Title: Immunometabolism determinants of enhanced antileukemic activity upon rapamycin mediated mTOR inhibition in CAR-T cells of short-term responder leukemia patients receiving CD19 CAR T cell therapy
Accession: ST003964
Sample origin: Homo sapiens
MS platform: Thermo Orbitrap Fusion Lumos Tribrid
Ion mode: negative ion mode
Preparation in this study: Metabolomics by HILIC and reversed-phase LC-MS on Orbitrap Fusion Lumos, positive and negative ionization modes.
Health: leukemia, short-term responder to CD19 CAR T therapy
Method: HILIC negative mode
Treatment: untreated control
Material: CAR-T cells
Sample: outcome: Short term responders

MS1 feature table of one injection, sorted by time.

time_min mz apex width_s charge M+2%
13.12 234.914 1.7e5 29 - -
13.13 178.973 4.5e5 94 - -
13.13 175.947 5.7e4 29 - -
13.13 238.911 5.3e4 34 - -
13.14 115.040 2.3e5 12 - -
13.15 121.030 1.9e5 5 - -
13.16 98.972 2.0e5 30 - -
13.16 236.948 6.8e4 127 - -
13.16 237.091 6.7e4 60 - -
13.17 131.035 7.6e4 19 - -
13.17 78.961 4.9e4 9 - -
13.17 114.028 2.6e5 7 - -
13.17 134.018 1.1e5 18 - -
13.17 96.974 5.9e4 2 - -
13.18 579.028 4.8e4 4 - -
13.19 115.004 2.7e5 6 - -
13.19 129.056 1.5e5 12 - -
13.19 274.904 7.1e4 40 - -
13.19 176.943 5.6e4 32 - -
13.19 426.084 4.4e4 6 - -
13.21 96.976 1.5e5 8 - -
13.22 425.081 2.6e5 6 - -
13.22 202.946 5.1e4 31 - -
13.23 195.053 7.4e4 37 - -
13.24 119.017 1.7e5 125 - -
13.25 115.004 2.6e5 8 1 -
13.25 72.993 1.3e5 43 - -
13.26 305.069 4.5e4 7 - -
13.27 611.146 5.5e4 8 1 -
13.28 78.962 4.7e4 10 - -
13.29 242.080 3.6e5 32 1 -
13.29 168.043 2.8e5 31 - -
13.29 121.030 2.0e5 7 - -
13.29 280.036 1.6e5 26 - -
13.29 260.976 9.4e4 91 - -
13.32 263.940 4.6e4 53 - -
13.33 115.040 2.4e5 10 - -
13.33 88.988 2.1e5 50 - -
13.34 131.035 9.2e4 9 - -
13.34 154.062 8.8e4 35 - -
